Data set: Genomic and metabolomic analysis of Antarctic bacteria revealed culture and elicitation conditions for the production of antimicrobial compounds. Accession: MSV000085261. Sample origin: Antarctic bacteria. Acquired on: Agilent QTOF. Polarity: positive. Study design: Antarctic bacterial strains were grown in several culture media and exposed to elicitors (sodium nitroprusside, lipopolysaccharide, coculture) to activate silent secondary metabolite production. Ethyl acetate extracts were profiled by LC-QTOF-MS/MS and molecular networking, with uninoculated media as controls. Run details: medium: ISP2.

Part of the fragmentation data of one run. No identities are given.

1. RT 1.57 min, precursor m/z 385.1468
83.040 / 277; 106.061 / 465; 116.046 / 189; 117.046 / 1000; 117.069 / 110; 132.027 / 194; 140.042 / 268; 144.060 / 274; 157.059 / 231; 167.037 / 437; 185.024 / 596; 221.040 / 138; 223.056 / 52; 286.087 / 262

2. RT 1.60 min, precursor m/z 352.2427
65.033 / 995; 67.045 / 791; 69.062 / 968; 93.042 / 431; 95.072 / 692; 123.031 / 472; 130.055 / 710; 134.040 / 455; 143.070 / 709; 153.031 / 646; 161.067 / 603; 163.013 / 669; 177.045 / 494; 195.069 / 465; 205.046 / 1000; 206.054 / 783; 210.055 / 677; 219.066 / 597; 230.048 / 505; 242.057 / 818; 260.057 / 534; 283.091 / 472

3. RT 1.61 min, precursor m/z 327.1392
57.067 / 191; 65.032 / 435; 67.049 / 314; 77.030 / 1000; 79.044 / 397; 81.061 / 228; 89.032 / 211; 103.040 / 218; 115.043 / 206; 127.042 / 260; 128.035 / 220; 130.050 / 291; 142.061 / 225; 143.054 / 260; 148.057 / 345; 150.036 / 245; 159.049 / 244; 182.073 / 286; 186.033 / 312; 213.068 / 297; 269.977 / 323; 307.106 / 212

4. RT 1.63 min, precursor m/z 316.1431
55.011 / 60; 55.047 / 125; 65.032 / 1000; 66.030 / 67; 76.995 / 70; 77.031 / 196; 79.047 / 59; 91.043 / 387; 92.039 / 757; 93.045 / 72; 103.042 / 157; 104.041 / 72; 115.041 / 214; 116.036 / 63; 120.031 / 265; 121.034 / 65; 130.048 / 150; 131.051 / 78; 142.044 / 69; 146.046 / 72; 169.056 / 83; 215.036 / 63

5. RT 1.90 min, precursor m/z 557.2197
57.061 / 406; 59.045 / 444; 77.029 / 389; 94.059 / 77; 128.993 / 1000; 149.054 / 738; 168.044 / 915; 195.041 / 337; 319.035 / 531; 391.185 / 292; 532.319 / 202

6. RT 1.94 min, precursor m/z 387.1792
68.005 / 36; 69.025 / 41; 77.030 / 344; 78.032 / 52; 79.045 / 525; 80.046 / 64; 91.043 / 172; 93.060 / 69; 103.041 / 209; 105.058 / 1000; 106.060 / 103; 107.061 / 34; 117.046 / 30; 119.033 / 40; 152.042 / 29

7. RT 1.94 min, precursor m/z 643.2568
59.047 / 143; 69.031 / 190; 109.025 / 1000; 127.029 / 120; 171.026 / 44; 195.062 / 403; 196.066 / 88; 281.103 / 303; 282.096 / 378; 299.105 / 330; 352.132 / 47

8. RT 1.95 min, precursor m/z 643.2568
69.032 / 299; 109.025 / 832; 127.036 / 441; 153.047 / 148; 169.031 / 109; 169.077 / 134; 171.050 / 50; 173.034 / 292; 175.154 / 85; 195.062 / 890; 213.070 / 386; 281.103 / 1000; 282.105 / 267; 299.121 / 150

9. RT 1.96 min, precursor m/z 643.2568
69.032 / 264; 84.992 / 34; 87.044 / 107; 109.023 / 53; 110.014 / 43; 127.018 / 35; 129.035 / 205; 171.052 / 48; 173.036 / 48; 195.063 / 1000; 196.067 / 213; 213.063 / 91; 213.078 / 133; 214.072 / 141; 280.008 / 39; 281.097 / 754; 299.106 / 207; 341.111 / 72

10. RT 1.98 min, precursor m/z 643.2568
57.026 / 97; 69.024 / 175; 87.032 / 120; 109.013 / 252; 129.015 / 164; 171.036 / 51; 195.038 / 1000; 213.041 / 143; 231.044 / 124; 281.065 / 737; 282.063 / 195; 299.076 / 59; 385.110 / 118

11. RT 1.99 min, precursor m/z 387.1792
51.017 / 32; 53.032 / 29; 57.028 / 29; 65.031 / 48; 69.024 / 48; 77.030 / 477; 78.032 / 35; 79.045 / 461; 80.048 / 44; 91.043 / 153; 93.058 / 53; 103.042 / 212; 105.059 / 1000; 106.060 / 93

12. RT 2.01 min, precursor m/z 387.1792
51.018 / 29; 77.030 / 598; 79.045 / 465; 80.048 / 40; 91.043 / 170; 93.060 / 29; 103.042 / 164; 104.045 / 49; 105.058 / 1000; 106.060 / 129

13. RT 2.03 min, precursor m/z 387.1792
55.047 / 24; 65.031 / 46; 77.030 / 411; 79.045 / 367; 80.047 / 32; 91.045 / 121; 103.042 / 233; 104.045 / 27; 105.058 / 1000; 106.064 / 24; 128.045 / 25

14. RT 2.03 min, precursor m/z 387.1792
51.017 / 57; 65.032 / 28; 77.030 / 412; 79.045 / 320; 90.032 / 31; 91.045 / 81; 103.042 / 251; 104.046 / 42; 105.058 / 1000; 139.037 / 22; 148.092 / 22; 236.905 / 26

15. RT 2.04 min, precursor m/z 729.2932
69.025 / 38; 109.014 / 56; 125.072 / 32; 136.997 / 50; 195.039 / 1000; 195.241 / 26; 196.042 / 159; 213.049 / 200; 214.046 / 30; 255.051 / 25; 281.066 / 381; 282.078 / 118; 299.076 / 47; 367.084 / 71

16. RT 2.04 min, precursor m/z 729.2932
69.023 / 88; 109.013 / 190; 127.020 / 110; 195.040 / 1000; 196.040 / 156; 213.047 / 145; 214.036 / 24; 276.028 / 25; 281.068 / 999; 282.064 / 70; 282.081 / 36; 282.855 / 36; 299.081 / 120; 367.093 / 107; 368.092 / 83; 369.104 / 45

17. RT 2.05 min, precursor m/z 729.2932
69.044 / 124; 98.997 / 23; 109.050 / 88; 127.062 / 42; 129.060 / 37; 153.066 / 43; 169.057 / 26; 195.097 / 1000; 196.097 / 88; 213.108 / 74; 214.112 / 61; 281.145 / 693; 282.160 / 118; 283.146 / 36; 299.159 / 63; 301.181 / 33; 367.201 / 174; 368.198 / 74; 385.215 / 64; 386.205 / 21

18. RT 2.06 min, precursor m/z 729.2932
57.043 / 28; 69.044 / 53; 109.042 / 67; 127.058 / 63; 195.096 / 1000; 196.099 / 141; 213.111 / 268; 214.109 / 78; 215.113 / 22; 281.150 / 810; 282.148 / 105; 283.167 / 33; 299.157 / 85; 300.153 / 36; 367.198 / 120; 385.207 / 23; 386.223 / 26; 454.261 / 20

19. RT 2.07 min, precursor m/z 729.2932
69.043 / 77; 109.044 / 105; 110.050 / 51; 127.055 / 85; 128.044 / 35; 195.096 / 1000; 196.096 / 107; 197.101 / 79; 213.107 / 231; 214.109 / 88; 255.131 / 34; 281.146 / 782; 282.150 / 53; 283.150 / 51; 299.154 / 206; 367.202 / 80; 368.195 / 91; 386.218 / 29; 471.249 / 27

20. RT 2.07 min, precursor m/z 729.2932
69.079 / 55; 71.088 / 70; 109.044 / 233; 127.057 / 59; 129.061 / 38; 195.097 / 1000; 196.097 / 161; 213.104 / 240; 214.106 / 22; 256.118 / 20; 281.146 / 953; 282.156 / 92; 283.149 / 40; 299.153 / 314; 301.156 / 29; 367.194 / 232; 367.827 / 21; 471.350 / 22

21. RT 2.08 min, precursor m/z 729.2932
109.043 / 41; 127.062 / 158; 153.083 / 87; 173.077 / 44; 195.098 / 1000; 196.098 / 61; 213.110 / 324; 281.147 / 825; 282.146 / 72; 299.163 / 109; 367.206 / 116; 368.215 / 55; 385.215 / 77

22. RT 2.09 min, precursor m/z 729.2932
57.043 / 33; 69.048 / 68; 84.018 / 64; 109.051 / 26; 128.073 / 46; 184.107 / 37; 195.095 / 1000; 195.245 / 21; 196.102 / 44; 213.112 / 43; 214.117 / 48; 281.147 / 559; 282.162 / 159; 299.166 / 168; 367.199 / 135; 368.198 / 126; 385.215 / 30; 454.264 / 26

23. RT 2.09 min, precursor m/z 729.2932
69.044 / 58; 109.043 / 83; 127.052 / 68; 195.096 / 1000; 197.099 / 40; 213.109 / 191; 281.150 / 683; 282.155 / 311; 299.163 / 284; 300.164 / 21; 367.196 / 194; 368.200 / 26; 386.204 / 58; 454.243 / 33

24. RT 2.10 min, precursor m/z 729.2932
69.044 / 110; 83.071 / 104; 111.027 / 36; 127.053 / 127; 195.097 / 492; 196.106 / 76; 213.109 / 208; 281.145 / 1000; 282.153 / 46; 282.173 / 48; 283.115 / 105; 299.151 / 46; 300.168 / 94; 301.161 / 45; 367.220 / 148; 375.201 / 35; 386.212 / 36

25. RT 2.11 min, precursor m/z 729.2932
86.113 / 123; 109.053 / 157; 127.060 / 105; 130.108 / 128; 195.102 / 1000; 196.109 / 457; 213.114 / 148; 214.127 / 82; 257.133 / 128; 281.144 / 688; 281.163 / 526; 282.161 / 341; 299.165 / 263; 304.185 / 69; 367.209 / 301; 368.223 / 43; 453.268 / 61; 480.273 / 78

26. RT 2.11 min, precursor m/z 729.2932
98.990 / 51; 110.987 / 83; 127.059 / 104; 164.058 / 27; 167.089 / 248; 169.058 / 132; 180.133 / 320; 195.095 / 512; 213.107 / 157; 213.128 / 103; 281.150 / 1000; 282.146 / 255; 300.157 / 119; 367.207 / 182; 385.214 / 158; 401.149 / 81; 453.264 / 92

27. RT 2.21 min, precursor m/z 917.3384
98.929 / 72; 124.937 / 416; 142.937 / 130; 184.938 / 136; 187.943 / 178; 210.925 / 245; 212.073 / 138; 212.924 / 26; 228.044 / 26; 228.936 / 1000; 296.929 / 215; 297.937 / 162; 298.347 / 23; 347.914 / 50; 382.918 / 59; 468.952 / 120; 484.761 / 25; 500.042 / 50; 554.012 / 315; 593.833 / 93; 640.927 / 76; 749.138 / 55

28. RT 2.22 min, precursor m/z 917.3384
83.049 / 93; 100.941 / 201; 124.934 / 768; 125.941 / 119; 142.936 / 212; 184.930 / 401; 186.939 / 465; 210.932 / 1000; 222.209 / 217; 228.937 / 737; 229.932 / 267; 296.921 / 323; 296.941 / 246; 314.928 / 222; 315.936 / 91; 357.929 / 251; 442.914 / 60; 515.895 / 286; 554.924 / 148; 555.934 / 37; 556.912 / 47; 658.917 / 216

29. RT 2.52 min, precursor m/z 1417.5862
195.060 / 263; 281.097 / 494; 367.131 / 595; 453.169 / 669; 471.177 / 107; 539.206 / 484; 625.241 / 322; 643.250 / 165; 711.272 / 270; 712.275 / 197; 797.321 / 282; 815.332 / 109; 883.343 / 331; 884.348 / 109; 901.363 / 151; 970.375 / 140; 987.381 / 142; 1055.434 / 113; 1056.442 / 134; 1073.406 / 131; 1141.446 / 109; 1417.577 / 1000

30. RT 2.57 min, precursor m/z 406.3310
55.062 / 23; 57.080 / 103; 70.076 / 102; 91.070 / 1000; 92.072 / 27
